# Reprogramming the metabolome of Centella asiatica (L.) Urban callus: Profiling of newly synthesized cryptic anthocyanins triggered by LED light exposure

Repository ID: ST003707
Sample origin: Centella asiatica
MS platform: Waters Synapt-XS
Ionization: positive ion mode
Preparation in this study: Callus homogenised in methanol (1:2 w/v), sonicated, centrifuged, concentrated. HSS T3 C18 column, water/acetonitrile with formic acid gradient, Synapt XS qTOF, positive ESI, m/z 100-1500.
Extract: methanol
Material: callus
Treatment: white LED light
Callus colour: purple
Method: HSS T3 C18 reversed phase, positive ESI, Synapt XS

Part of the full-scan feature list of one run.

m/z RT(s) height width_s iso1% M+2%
339.231 406 5.4e2 5 33 -
375.127 406 5.0e2 3 40 -
361.212 406 3.0e2 3 - -
289.077 406 1.8e2 3 - -
354.315 407 2.4e2 9 - -
280.122 407 3.8e2 5 - -
191.008 407 2.2e2 3 - -
163.090 407 1.9e2 2 - -
280.126 407 3.1e2 2 - -
365.150 407 3.0e2 1 - -
360.197 407 2.5e2 3 - -
158.113 408 2.2e2 1 - -
247.189 408 2.3e2 13 - -
354.322 408 1.9e2 3 - -
224.149 408 3.6e2 25 - -
194.137 408 2.4e2 2 - -
492.212 409 5.5e2 3 - -
187.143 410 2.8e2 6 - -
171.165 410 4.0e2 11 - -
217.172 410 2.6e2 3 - -
330.195 410 2.3e2 3 - -
359.198 411 4.6e2 3 - -
332.154 411 2.2e2 2 - -
157.136 411 1.9e2 1 - -
359.203 412 4.3e2 2 - -
348.097 412 1.9e2 2 - -
377.114 412 2.1e2 3 - -
398.163 412 4.3e2 3 - -
397.208 412 4.4e2 4 - -
163.054 412 3.0e2 3 - -
403.126 412 1.9e2 3 - -
419.189 413 4.9e2 1 - -
209.144 413 2.4e2 2 - -
187.146 413 2.3e2 3 - -
339.230 413 5.6e2 3 27 -
361.218 413 2.4e2 3 - -
470.175 413 3.2e2 3 - -
354.320 413 2.1e2 3 - -
485.142 413 2.0e2 2 - -
371.298 413 5.7e2 2 - -
431.192 413 2.0e2 3 - -
227.159 414 4.9e2 3 - -
411.163 414 3.5e2 3 - -
447.192 414 1.8e2 1 36 -
401.141 414 5.8e2 3 - -
396.182 414 2.4e2 5 - -
303.180 414 2.0e2 3 - -
396.188 415 2.1e2 2 - -
354.315 415 1.8e2 5 - -
179.081 415 1.8e2 2 - -
238.094 415 2.3e2 4 - -
195.131 416 3.7e2 3 - -
464.212 416 2.8e2 1 - -
194.136 416 2.1e2 3 - -
354.317 416 2.4e2 2 - -
365.153 417 1.8e2 2 - -
158.110 417 3.2e2 7 - -
419.197 417 2.9e2 3 - -
397.199 417 2.3e2 2 - -
419.189 418 3.9e2 4 - -
200.004 418 2.9e2 2 - -
302.090 418 2.7e2 3 - -
214.106 418 2.8e2 3 - -
510.230 418 1.8e2 1 - -
397.206 418 2.7e2 4 - -
354.322 418 1.9e2 3 - -
287.153 419 1.8e2 5 - -
301.147 420 2.5e2 3 - -
413.105 420 3.7e2 3 - -
361.214 420 2.8e2 3 - -
174.147 420 2.0e2 4 - -
384.182 421 3.4e2 3 - -
191.010 421 3.1e2 5 - -
345.175 421 3.4e2 2 - -
171.167 421 2.8e2 2 - -
354.316 421 2.1e2 3 - -
389.138 421 2.3e2 2 - -
287.147 422 2.2e2 4 - -
397.208 422 3.2e2 4 - -
194.135 422 2.7e2 5 - -
338.181 422 1.9e2 2 - -
171.165 422 4.1e2 16 - -
187.143 422 2.6e2 12 - -
217.174 423 3.4e2 2 - -
247.188 423 2.8e2 3 - -
191.009 423 2.3e2 2 - -
408.266 423 2.2e2 3 - -
200.007 424 4.2e2 25 - -
194.132 424 1.9e2 3 - -
431.252 424 5.0e2 5 - -
174.144 424 2.2e2 6 - -
358.185 424 1.8e2 2 - -
241.174 425 2.6e2 3 - -
509.218 425 2.7e2 2 - -
343.129 425 2.4e2 6 - -
195.082 425 3.9e2 3 - -
211.162 426 3.7e2 3 - -
354.313 426 2.0e2 3 - -
330.181 426 1.8e2 1 - -
224.149 426 4.3e2 28 - -
183.110 426 4.4e2 2 - -
330.196 426 2.6e2 2 - -
312.191 426 4.4e2 2 - -
317.150 427 3.6e2 3 - -
376.198 427 2.5e2 3 - -
391.190 427 2.2e2 2 - -
174.144 427 2.1e2 3 - -
194.134 427 2.0e2 5 - -
176.091 427 1.9e2 4 - -
441.268 428 2.9e2 2 - -
187.144 428 2.5e2 11 - -
434.169 428 2.4e2 2 - -
439.123 428 1.9e2 3 - -
387.162 428 2.1e2 3 - -
191.012 428 2.9e2 8 - -
190.108 429 3.0e2 2 - -
378.253 430 2.7e2 3 - -
388.218 431 5.0e2 3 - -
280.121 431 3.5e2 18 - -
331.133 431 2.2e2 2 - -
225.154 431 2.1e2 3 - -
289.076 431 1.8e2 3 - -
387.211 431 5.4e2 2 - -
365.156 431 3.5e2 2 - -
385.090 431 1.9e2 1 - -
378.246 431 2.6e2 6 - -
174.145 431 1.9e2 4 - -
194.137 432 2.2e2 8 - -
311.105 432 2.0e2 1 - -
340.203 433 3.6e2 2 - -
247.188 433 3.3e2 20 - -
354.315 433 2.1e2 4 - -
531.207 434 4.1e2 3 - -
191.009 434 3.0e2 10 - -
211.163 434 3.9e2 3 - -
404.202 434 3.0e2 2 34 -
359.203 434 2.6e2 2 - -
418.172 434 2.4e2 2 - -
261.147 434 2.1e2 4 - -
404.193 434 4.4e2 3 - -
207.084 434 4.3e2 3 - -
300.230 434 2.3e2 3 - -
238.179 434 2.2e2 3 - -
409.146 435 5.7e2 3 27 -
238.175 435 2.9e2 2 - -
359.197 435 2.1e2 2 - -
404.187 435 4.3e2 2 - -
305.180 435 1.9e2 3 - -
319.200 435 1.8e2 2 - -
241.177 435 2.0e2 3 - -
303.142 435 1.9e2 2 - -
377.138 436 3.6e2 3 - -
399.129 436 2.9e2 6 - -
194.131 436 2.0e2 2 - -
279.180 436 1.8e2 5 - -
312.220 436 5.0e2 3 26 -
299.127 436 2.9e2 2 - -
408.262 436 1.8e2 2 - -
344.209 437 2.3e2 3 - -
289.076 437 3.0e2 4 - -
391.195 437 4.6e2 2 40 -
441.273 438 4.3e2 14 - -
223.589 438 3.4e2 3 - -
227.107 438 2.7e2 2 - -
385.219 438 2.6e2 2 - -
412.249 438 2.3e2 3 - -
354.321 438 2.2e2 3 - -
334.169 438 1.9e2 2 - -
187.143 438 3.0e2 5 - -
516.263 438 2.3e2 3 - -
431.192 438 4.2e2 2 - -
428.251 438 3.8e2 2 - -
313.155 438 2.8e2 3 - -
463.179 438 2.4e2 3 - -
377.143 439 4.8e2 5 - -
532.195 439 2.0e2 2 - -
431.203 439 2.0e2 1 - -
158.976 439 1.9e2 2 - -
354.316 440 2.7e2 3 - -
431.191 440 2.0e2 2 - -
467.265 440 3.8e2 1 - -
194.134 440 1.9e2 3 - -
199.199 441 2.2e2 6 - -
174.144 441 2.3e2 4 - -
516.255 441 2.1e2 3 - -
479.298 441 2.3e2 3 - -
508.226 441 2.2e2 1 49 -
479.308 441 2.9e2 3 - -
503.260 441 2.1e2 3 - -
330.148 442 2.4e2 2 - -
158.016 442 2.0e2 8 - -
445.215 442 1.9e2 1 - -
428.258 442 2.0e2 1 - -
423.128 443 2.3e2 2 - -
199.199 443 2.0e2 2 - -
158.110 443 1.9e2 1 - -
300.187 443 3.6e2 3 - -
423.139 443 1.9e2 4 - -
263.161 445 4.6e2 2 - -
171.165 445 4.4e2 38 - -
301.102 445 2.9e2 3 - -
277.146 445 2.2e2 2 - -
280.122 445 3.7e2 6 - -
224.149 445 3.5e2 6 - -
373.215 445 1.9e2 3 - -
247.191 445 3.1e2 2 - -
158.975 445 2.9e2 9 - -
427.195 446 3.8e2 3 - -
398.142 446 2.7e2 2 32 -
375.156 446 2.6e2 4 - -
199.196 446 2.2e2 4 - -
370.200 447 3.6e2 2 - -
187.141 447 2.7e2 2 - -
446.207 447 2.6e2 2 - -
405.201 448 4.2e2 2 - -
405.214 448 4.0e2 3 35 -
445.177 448 4.0e2 2 40 -
469.173 448 3.7e2 3 32 -
375.162 448 3.1e2 2 - -
464.220 448 3.0e2 3 31 -
405.172 448 2.9e2 2 - -
194.135 448 2.4e2 6 - -
472.182 448 1.9e2 2 - -
400.214 448 2.8e2 3 39 -
370.206 448 2.8e2 2 - -
247.189 448 2.4e2 4 - -
300.183 449 2.0e2 3 - -
426.236 449 2.4e2 3 - -
409.211 449 1.9e2 3 - -
431.190 449 4.2e2 3 32 -
516.258 449 3.6e2 2 - -
305.174 450 2.8e2 2 - -
349.179 450 4.7e2 3 - -
231.071 450 3.9e2 3 - -
195.131 450 3.4e2 2 - -
405.151 451 3.3e2 3 - -
194.135 451 2.8e2 11 - -
229.161 451 2.2e2 3 - -
249.083 451 4.3e2 3 - -
428.258 451 2.2e2 2 - -
158.975 451 2.9e2 7 - -
348.134 451 2.9e2 3 - -
171.116 451 2.7e2 2 - -
387.140 452 2.8e2 3 - -
439.154 452 1.9e2 1 - -
280.124 452 3.5e2 1 - -
171.114 453 2.8e2 8 - -
247.183 453 2.0e2 2 - -
440.158 453 3.5e2 3 - -
429.185 453 1.9e2 2 - -
280.120 453 3.4e2 7 - -
370.205 454 5.7e2 4 31 -
425.243 454 4.5e2 3 - -
405.208 454 2.6e2 3 - -
199.104 454 1.9e2 3 - -
174.144 454 1.9e2 8 - -
375.158 454 4.5e2 4 - -
447.221 454 1.9e2 3 - -
375.164 454 3.6e2 2 - -
191.010 454 3.2e2 12 - -
354.315 454 2.7e2 9 - -
178.103 454 2.0e2 2 - -
171.111 455 2.3e2 1 - -
191.012 455 2.0e2 2 - -
365.168 455 5.5e2 3 - -
245.117 455 2.5e2 14 - -
263.162 455 5.7e2 2 - -
486.201 456 2.7e2 3 - -
280.124 456 3.2e2 3 - -
171.116 456 2.1e2 1 - -
158.017 456 2.0e2 10 - -
279.184 456 2.2e2 4 - -
354.318 456 2.5e2 2 - -
447.223 457 3.6e2 1 - -
190.106 457 2.9e2 2 - -
187.141 457 2.4e2 4 - -
422.235 457 2.8e2 2 - -
404.190 457 4.5e2 2 - -
409.146 457 3.3e2 3 - -
171.113 458 2.9e2 6 - -
446.173 458 2.8e2 2 - -
462.203 458 2.5e2 3 - -
200.006 458 4.0e2 5 - -
179.084 458 2.7e2 3 - -
252.110 459 2.7e2 4 - -
483.132 459 1.8e2 2 - -
280.139 459 4.4e2 2 - -
204.083 459 3.2e2 3 - -
227.104 459 2.6e2 2 - -
354.314 459 2.3e2 5 - -
174.144 459 2.1e2 5 - -
186.073 460 5.0e2 3 - -
178.076 460 2.2e2 3 - -
227.107 460 1.9e2 2 - -
229.160 460 1.8e2 2 - -
332.100 460 4.9e2 3 - -
516.259 460 4.6e2 2 38 -
430.181 460 2.5e2 2 - -
641.208 460 2.2e2 2 - -
243.151 461 3.9e2 1 - -
448.215 461 2.4e2 1 - -
262.134 461 1.9e2 2 - -
448.222 461 3.9e2 3 - -
280.120 461 3.0e2 3 - -
387.163 462 3.9e2 2 - -
448.237 462 1.9e2 2 - -
382.206 463 2.0e2 2 - -
354.321 463 2.0e2 2 - -
460.188 463 1.8e2 3 - -
539.293 463 3.1e2 2 - -
539.301 463 2.8e2 2 23 -
230.124 463 3.4e2 3 - -
377.128 464 2.0e2 1 - -
158.975 464 2.9e2 15 - -
370.200 464 2.7e2 1 - -
446.202 465 4.8e2 2 - -
446.214 465 4.6e2 2 - -
191.009 465 3.1e2 3 - -
355.138 465 5.1e2 2 - -
200.006 465 4.5e2 9 - -
163.090 465 2.7e2 2 - -
194.135 465 2.4e2 7 - -
222.134 465 2.3e2 3 - -
199.197 465 2.0e2 8 - -
459.170 465 1.8e2 3 - -
536.158 466 2.0e2 4 - -
354.317 466 2.4e2 3 - -
279.182 466 1.9e2 3 - -
396.222 466 5.2e2 2 - -
443.204 466 4.8e2 3 35 -
224.149 466 3.6e2 20 - -
245.208 466 2.9e2 2 - -
382.202 466 2.5e2 6 - -
387.157 466 4.6e2 3 - -
174.144 466 2.4e2 10 - -
354.232 466 2.1e2 2 - -
401.178 467 4.6e2 3 - -
224.146 467 2.9e2 1 - -
535.156 467 5.7e2 4 - -
194.133 467 1.9e2 4 - -
398.206 467 1.8e2 3 - -
281.175 467 3.8e2 2 - -
280.118 467 3.2e2 2 - -
191.010 467 2.7e2 6 - -
349.213 468 2.8e2 4 - -
327.228 468 2.7e2 2 - -
484.292 468 2.2e2 3 - -
344.259 469 4.8e2 4 - -
354.312 469 2.8e2 3 - -
461.196 469 2.3e2 3 - -
461.180 469 3.2e2 3 - -
327.234 469 2.8e2 3 - -
484.280 469 2.5e2 3 - -
171.164 469 3.4e2 11 - -
461.174 469 3.2e2 3 - -
364.299 469 1.9e2 1 - -
302.178 470 3.3e2 2 - -
166.104 470 1.9e2 1 - -
247.189 471 3.2e2 19 - -
171.115 471 3.6e2 20 - -
354.317 471 2.5e2 6 - -
535.146 471 2.0e2 2 - -
158.973 472 2.3e2 3 - -
293.141 472 4.2e2 2 - -
345.150 472 2.3e2 3 - -
340.189 472 4.2e2 3 - -
293.145 472 3.4e2 3 - -
194.135 472 2.6e2 5 - -
502.191 472 2.3e2 1 - -
177.070 473 3.2e2 3 - -
354.311 473 2.4e2 6 - -
357.155 473 3.3e2 3 - -
447.180 473 5.3e2 3 - -
357.149 473 3.4e2 2 - -
191.011 473 2.4e2 12 - -
193.104 474 4.6e2 2 - -
158.978 474 2.2e2 5 - -
398.200 475 5.8e2 1 - -
477.242 475 3.0e2 1 - -
174.144 475 1.9e2 2 - -
397.179 476 2.0e2 2 - -
194.138 476 2.4e2 1 - -
261.145 476 2.1e2 3 - -
195.119 476 3.2e2 3 - -
280.123 477 3.4e2 7 - -
393.185 477 2.0e2 1 - -
174.146 477 2.4e2 2 - -
389.176 477 1.8e2 2 - -
247.186 478 2.9e2 3 - -
443.163 478 2.9e2 3 - -
465.151 478 2.0e2 2 - -
354.315 478 3.0e2 5 - -
158.975 478 2.9e2 13 - -
284.187 478 4.0e2 2 - -
354.178 478 1.9e2 2 - -
467.142 479 5.3e2 3 - -
275.103 479 1.9e2 2 - -
181.150 479 1.8e2 2 - -
467.131 479 4.0e2 2 - -
425.228 479 2.4e2 2 - -
